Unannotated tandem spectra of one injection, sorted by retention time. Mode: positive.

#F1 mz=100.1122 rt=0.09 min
w [≤ 15 %] | 53.041	58.026	59.059
s [> 50 %] | 55.053	83.082

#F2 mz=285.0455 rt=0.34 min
w [≤ 15 %] | 90.055	71.073
m [15–50 %] | 71.034	88.061
s [> 50 %] | 179.029	177.031

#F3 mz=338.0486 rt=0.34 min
w [≤ 15 %] | 232.044	73.034	230.050	90.060	105.090
m [15–50 %] | 71.038	88.064	285.048
s [> 50 %] | 179.040	177.043

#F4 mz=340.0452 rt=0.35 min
w [≤ 15 %] | 287.042	88.064	71.038	73.035	90.061	285.042	234.038	232.040	196.068
m [15–50 %] | 177.043	181.036
s [> 50 %] | 179.040

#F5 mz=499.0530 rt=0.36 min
w [≤ 15 %] | 446.056	444.057	88.063	392.058	336.035
m [15–50 %] | 340.043	287.043	177.043	393.051	283.052	336.052
s [> 50 %] | 338.049	179.039	285.048

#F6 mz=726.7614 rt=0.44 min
m [15–50 %] | 546.947	398.926	234.912	382.951	236.912	292.871	218.942	284.978	334.895	136.940	562.756	530.803
s [> 50 %] | 300.947	628.821	464.949	562.933	530.835	316.918

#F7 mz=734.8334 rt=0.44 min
w [≤ 15 %] | 276.906	390.863	554.881	234.916	136.939	636.850
m [15–50 %] | 456.885	554.849	472.853	112.896	538.863	316.919	276.894	578.945	538.908	570.829
s [> 50 %] | 734.838	292.876

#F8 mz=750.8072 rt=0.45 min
w [≤ 15 %] | 234.914	276.901	570.802
m [15–50 %] | 316.917	488.837	554.859	218.939	456.881	586.787	136.940	390.855	414.903	300.939
s [> 50 %] | 750.815	292.875	570.828	652.827	472.854

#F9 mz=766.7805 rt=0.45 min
m [15–50 %] | 332.887	496.895	594.867	390.850	570.814	472.849	308.849	234.920	112.896	316.929	136.942	316.912
s [> 50 %] | 292.876	668.804	488.826	586.798	570.838	766.777

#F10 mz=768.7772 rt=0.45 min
w [≤ 15 %] | 310.843	332.892	498.889	472.857
m [15–50 %] | 474.846	572.812	490.832	292.871	570.830	414.894	316.918	294.864	719.400	234.911
s [> 50 %] | 768.780	670.806	572.833	588.796

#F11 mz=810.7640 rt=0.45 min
m [15–50 %] | 646.907	614.844	570.834	712.773	334.885	218.940	292.871	750.782	750.423	638.853
s [> 50 %] | 554.869	612.842	769.461	234.914	318.916	236.917	316.913	136.934

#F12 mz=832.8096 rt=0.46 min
w [≤ 15 %] | 512.860	276.903	234.916	578.905	472.850	496.913	570.815
m [15–50 %] | 292.874	652.840	554.865	456.874	472.868	316.918	734.856	480.925	332.890
s [> 50 %] | 832.807	636.850

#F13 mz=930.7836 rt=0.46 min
w [≤ 15 %] | 316.919	694.844	218.943	860.499	308.860	750.829	668.818	292.888	234.916	292.871	586.806	538.890	332.895
m [15–50 %] | 832.783	554.854	472.869	832.836
s [> 50 %] | 930.790

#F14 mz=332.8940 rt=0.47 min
m [15–50 %] | 332.893
s [> 50 %] | 136.940	234.917

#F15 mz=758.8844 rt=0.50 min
w [≤ 15 %] | 480.936	316.909	594.883	136.941	414.896
m [15–50 %] | 496.904	480.917	300.944	660.881	218.942	300.960	562.921	398.935
s [> 50 %] | 758.885	578.906	316.925

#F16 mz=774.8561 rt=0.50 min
m [15–50 %] | 480.907	512.878	218.945	398.915	725.435	332.893	136.939	496.922	480.940	676.896	234.914	578.911	218.937
s [> 50 %] | 496.899	316.919	594.868	774.856	414.882

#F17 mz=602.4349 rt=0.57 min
w [≤ 15 %] | 585.419	593.912	438.203	145.124	203.166	453.166	159.139	454.159	191.127	133.086	131.109	101.096	89.062	147.099	177.114	600.466	437.193
s [> 50 %] | 602.439

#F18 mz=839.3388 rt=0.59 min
w [≤ 15 %] | 839.340
m [15–50 %] | 425.136
s [> 50 %] | 453.167

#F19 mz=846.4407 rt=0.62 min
w [≤ 15 %] | 119.086	281.139	135.081
m [15–50 %] | 432.238	846.443
s [> 50 %] | 415.211

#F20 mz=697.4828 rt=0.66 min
w [≤ 15 %] | 455.174	437.191	437.206	415.206	439.201	416.209	433.232	133.099	438.201	133.087	119.083	454.167
s [> 50 %] | 697.491	453.170

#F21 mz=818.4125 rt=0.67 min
w [≤ 15 %] | 404.207	119.086	281.140	135.080	267.120
m [15–50 %] | 432.238	387.180	818.415
s [> 50 %] | 415.212

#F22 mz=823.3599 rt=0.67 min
w [≤ 15 %] | 453.164	453.186	433.242
m [15–50 %] | 823.369	409.157
s [> 50 %] | 437.194

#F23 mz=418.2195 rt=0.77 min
w [≤ 15 %] | 133.065	249.112	267.127	237.168	117.080	401.314	136.085	122.100	383.326	137.082	135.068	135.080	103.053	80.064
m [15–50 %] | 119.085	121.092
s [> 50 %] | 418.221	120.088

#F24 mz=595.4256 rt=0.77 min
w [≤ 15 %] | 578.141	401.097	206.990	437.209	89.063	491.132	586.940	586.906	453.159	133.091	101.098	560.393	59.054	159.136	437.182	535.207
s [> 50 %] | 595.422	535.164

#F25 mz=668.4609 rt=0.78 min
w [≤ 15 %] | 474.262	453.174	253.090	473.268	415.211	474.280	659.943	89.058	454.166	454.179	432.226	145.119	203.162	147.097	133.088	254.079	195.036
s [> 50 %] | 668.470

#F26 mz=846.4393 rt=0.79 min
w [≤ 15 %] | 846.443	119.086	281.139	135.081
m [15–50 %] | 432.239
s [> 50 %] | 415.212

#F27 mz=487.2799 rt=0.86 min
w [≤ 15 %] | 119.084
m [15–50 %] | 59.062
s [> 50 %] | 487.285

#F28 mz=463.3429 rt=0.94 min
w [≤ 15 %] | 120.090	119.090	403.136	59.053	422.189	133.087	417.225	195.036	399.159	115.116	445.339	430.103	427.310	189.150
m [15–50 %] | 59.063	454.829	418.219
s [> 50 %] | 463.346

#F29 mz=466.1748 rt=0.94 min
w [≤ 15 %] | 59.062	449.358	104.107	184.076	315.102	165.033	139.084	448.338	133.070	239.147
m [15–50 %] | 337.028	408.079	393.099	406.171	466.181	449.223
s [> 50 %] | 449.146	393.083

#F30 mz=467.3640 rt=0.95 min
w [≤ 15 %] | 409.088	291.230	346.949	413.312	394.102	363.239
m [15–50 %] | 449.356	450.333	385.346	413.337	407.177	394.092	449.379	403.359	413.359	133.064
s [> 50 %] | 431.355	450.145

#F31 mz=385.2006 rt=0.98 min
w [≤ 15 %] | 368.401	227.171	119.088	251.147	242.164	222.786
m [15–50 %] | 251.127
s [> 50 %] | 133.066

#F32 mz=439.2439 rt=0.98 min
w [≤ 15 %] | 305.123	144.102	111.047	379.003	353.247	133.087	151.073
m [15–50 %] | 261.110	239.151	256.953	422.394	421.336
s [> 50 %] | 119.087

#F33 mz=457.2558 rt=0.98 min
w [≤ 15 %] | 161.133	337.203	133.100	319.188	404.328	119.087	439.352	355.215	157.137	230.253	177.125	160.114	156.139	256.969	135.085	337.119
m [15–50 %] | 59.063
s [> 50 %] | 457.256

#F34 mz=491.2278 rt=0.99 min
w [≤ 15 %] | 190.169
m [15–50 %] | 195.034
s [> 50 %] | 59.062

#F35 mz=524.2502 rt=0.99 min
w [≤ 15 %] | 331.131	377.089	524.256	387.202	387.182	507.224	175.016	165.028
m [15–50 %] | 395.100	433.155
s [> 50 %] | 451.163

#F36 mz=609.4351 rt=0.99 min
w [≤ 15 %] | 145.123	133.085	235.160	115.115	159.136	59.050	116.964	177.107	89.060
m [15–50 %] | 600.928
s [> 50 %] | 609.440	195.035

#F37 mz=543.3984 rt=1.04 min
w [≤ 15 %] | 525.315	526.182	185.076	437.197	526.395	104.107	159.138	145.123	161.116	483.192	59.053	89.063	105.112
m [15–50 %] | 184.075	487.106	534.883	470.121
s [> 50 %] | 543.397

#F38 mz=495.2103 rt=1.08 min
w [≤ 15 %] | 435.151
m [15–50 %] | 185.076	489.340	477.322
s [> 50 %] | 184.074

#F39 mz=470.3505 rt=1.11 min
w [≤ 15 %] | 461.829	59.053	185.078	453.310	149.131	417.355	163.152	149.026
m [15–50 %] | 453.357	184.070	389.362	407.349	453.372
s [> 50 %] | 435.349	389.343	417.332

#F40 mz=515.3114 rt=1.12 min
w [≤ 15 %] | 59.063	321.234	100.113	416.215	237.080	415.211	498.251	119.091	101.117	434.379	120.084	119.076
s [> 50 %] | 515.314

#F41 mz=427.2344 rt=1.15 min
w [≤ 15 %] | 418.317	286.246	187.112	221.157	59.086	367.144	159.137
m [15–50 %] | 59.063
s [> 50 %] | 427.235

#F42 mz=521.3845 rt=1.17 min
w [≤ 15 %] | 504.188	195.040	59.062
m [15–50 %] | 512.875	504.251	448.179	504.208
s [> 50 %] | 521.388

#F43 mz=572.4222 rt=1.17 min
w [≤ 15 %] | 563.899	415.253	537.412	309.207	133.082	147.099	159.148	145.127	89.062	537.368	185.187	85.105	295.223	555.386	519.394	59.054
m [15–50 %] | 555.408
s [> 50 %] | 572.424

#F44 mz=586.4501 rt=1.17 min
w [≤ 15 %] | 89.062	159.141
m [15–50 %] | 87.047
s [> 50 %] | 526.349	569.416	308.278	173.150	59.053

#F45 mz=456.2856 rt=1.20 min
w [≤ 15 %] | 59.062	447.829	421.332	403.321	439.342	253.224	98.097	403.330	447.340	263.131	385.297	385.317	119.090	60.057	177.158	149.022
m [15–50 %] | 156.138
s [> 50 %] | 456.285

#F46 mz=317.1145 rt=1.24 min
w [≤ 15 %] | 196.916	282.244	162.132	300.254	282.250	98.978	95.088	147.117	264.243	196.949	82.077
m [15–50 %] | 256.964
s [> 50 %] | 317.112

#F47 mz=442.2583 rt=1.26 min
w [≤ 15 %] | 119.085	207.098	135.081	171.122	425.302	133.065	291.133	69.036
m [15–50 %] | 442.260	263.127
s [> 50 %] | 397.199

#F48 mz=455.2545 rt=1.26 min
w [≤ 15 %] | 446.835	159.134	145.137	101.094
s [> 50 %] | 59.063	455.252

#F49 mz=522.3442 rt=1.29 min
w [≤ 15 %] | 186.078	505.307	504.335	393.085	124.996	449.138	449.243
m [15–50 %] | 184.071	185.076
s [> 50 %] | 522.347

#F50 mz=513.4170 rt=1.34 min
w [≤ 15 %] | 137.095	442.388
m [15–50 %] | 59.062	478.389	245.229	299.258
s [> 50 %] | 513.418	281.250

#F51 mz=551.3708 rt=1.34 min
w [≤ 15 %] | 534.249	355.215	59.064	104.106	354.192	240.100	93.070	119.090	542.394	526.327	492.271
s [> 50 %] | 551.372

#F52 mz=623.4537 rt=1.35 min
w [≤ 15 %] | 361.090	195.034	159.136	588.446	101.094	235.160	131.083	104.111
s [> 50 %] | 623.450

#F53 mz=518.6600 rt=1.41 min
m [15–50 %] | 500.333	455.178	500.309	483.240	455.195
s [> 50 %] | 104.108	501.246	184.074	459.251	455.209

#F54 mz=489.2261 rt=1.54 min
w [≤ 15 %] | 105.072	195.032	120.090	472.285	217.020	209.123	134.979	416.198	369.162	418.360	260.991	119.048	435.381
m [15–50 %] | 59.063
s [> 50 %] | 489.225

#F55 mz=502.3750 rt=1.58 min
w [≤ 15 %] | 361.271	484.277	485.294	443.269	291.238	133.084	247.201	313.280	165.092	121.065	189.163	89.062	271.153	439.323	335.255
m [15–50 %] | 485.345	359.207
s [> 50 %] | 502.370

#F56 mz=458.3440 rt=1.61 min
w [≤ 15 %] | 217.189	199.172	441.338	291.232	165.093	161.137	133.087	121.065	441.236	377.330	89.062	245.228	57.074	217.178	119.082
m [15–50 %] | 315.181
s [> 50 %] | 458.350	441.321

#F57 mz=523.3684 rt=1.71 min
w [≤ 15 %] | 125.000	505.338	521.688	86.098	478.357	505.363
m [15–50 %] | 185.077
s [> 50 %] | 184.074

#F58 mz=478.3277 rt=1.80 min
w [≤ 15 %] | 229.001	377.093	321.028	419.257	223.052	183.039	335.178	165.032	279.113	271.214	435.169	230.003	349.061
m [15–50 %] | 436.173	433.155	405.123
s [> 50 %] | 461.184	478.327

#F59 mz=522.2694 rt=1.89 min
w [≤ 15 %] | 339.291	125.000	86.098	520.685	258.111	445.273
m [15–50 %] | 504.346	104.108
s [> 50 %] | 184.074

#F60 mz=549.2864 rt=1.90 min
w [≤ 15 %] | 59.063	184.074	504.347	195.035	490.238	336.185	185.078	532.294	435.173	437.205	532.222	134.978
s [> 50 %] | 549.286

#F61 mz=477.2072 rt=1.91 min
w [≤ 15 %] | 195.038	337.203	165.031	442.312	117.011	435.199	417.164	417.149	59.066	431.383
m [15–50 %] | 379.105	183.044
s [> 50 %] | 435.171	229.003

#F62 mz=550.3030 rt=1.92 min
w [≤ 15 %] | 237.159	279.130	491.254	309.133	59.062	436.168	195.030	133.062	235.145	185.078	413.199	413.182	433.146	399.211
m [15–50 %] | 119.086
s [> 50 %] | 550.306	184.073	533.293

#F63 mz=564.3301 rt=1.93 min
w [≤ 15 %] | 235.147	465.214	100.114	220.122	529.456	519.266	195.042	248.163	547.421	313.128
m [15–50 %] | 119.087	279.128	133.065	331.144
s [> 50 %] | 547.267	340.253	339.251	413.194

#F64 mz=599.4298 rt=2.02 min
w [≤ 15 %] | 470.226	526.289	219.172
m [15–50 %] | 337.206
s [> 50 %] | 319.193	599.433

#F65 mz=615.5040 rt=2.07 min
w [≤ 15 %] | 134.090	221.138	178.117	372.229	371.227	328.204
m [15–50 %] | 133.086	598.457	89.061	177.111
s [> 50 %] | 416.256	415.253

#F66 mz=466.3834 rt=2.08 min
w [≤ 15 %] | 319.261	332.156	449.374	299.241	215.172	207.168	326.976	259.017	238.167	220.124	133.104
m [15–50 %] | 449.351	413.342	279.238	431.333	413.329
s [> 50 %] | 403.353	431.354

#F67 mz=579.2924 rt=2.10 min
w [≤ 15 %] | 59.064	534.288	534.303	175.055	465.187	519.150	184.072	478.185	521.244	520.339	163.054	119.086	414.203	195.037	238.158	385.276	120.086
s [> 50 %] | 579.292

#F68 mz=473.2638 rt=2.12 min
w [≤ 15 %] | 195.035	279.092	327.300	116.970	146.979	429.229
m [15–50 %] | 59.063
s [> 50 %] | 473.261

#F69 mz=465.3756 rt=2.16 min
w [≤ 15 %] | 113.001	220.128	447.152	195.031	331.134	283.046	89.054	237.161
m [15–50 %] | 283.179	195.042	147.019	275.067	133.082	176.025	165.033
s [> 50 %] | 259.013	213.053	448.223

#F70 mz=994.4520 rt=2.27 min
w [≤ 15 %] | 977.428	865.296	921.356	921.395	321.025
m [15–50 %] | 994.454	506.242	433.152	377.091
s [> 50 %] | 489.215

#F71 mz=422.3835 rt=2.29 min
w [≤ 15 %] | 405.355	362.198	195.035	387.329	325.281	206.085	149.021
m [15–50 %] | 195.122	377.331
s [> 50 %] | 422.383

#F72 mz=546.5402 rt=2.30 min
w [≤ 15 %] | 529.265	86.096	417.151	195.037
m [15–50 %] | 146.981
s [> 50 %] | 487.278	341.306

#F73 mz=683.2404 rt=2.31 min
w [≤ 15 %] | 116.969	445.023	324.910	624.332	444.999	623.470	489.351
m [15–50 %] | 427.016
s [> 50 %] | 195.036

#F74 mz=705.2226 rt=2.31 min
w [≤ 15 %] | 217.015	455.140	184.076	217.027	645.284	511.353	455.123
s [> 50 %] | 705.225	511.198

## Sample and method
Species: Homo sapiens
Study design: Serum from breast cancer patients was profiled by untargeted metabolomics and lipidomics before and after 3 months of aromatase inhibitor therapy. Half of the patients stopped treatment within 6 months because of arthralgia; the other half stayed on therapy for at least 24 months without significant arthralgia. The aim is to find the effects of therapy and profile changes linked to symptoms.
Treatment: aromatase inhibitor therapy
Method: positive mode
Clinical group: stopped therapy within 6 months due to arthralgia
Time: 3 months
Material: serum
Study: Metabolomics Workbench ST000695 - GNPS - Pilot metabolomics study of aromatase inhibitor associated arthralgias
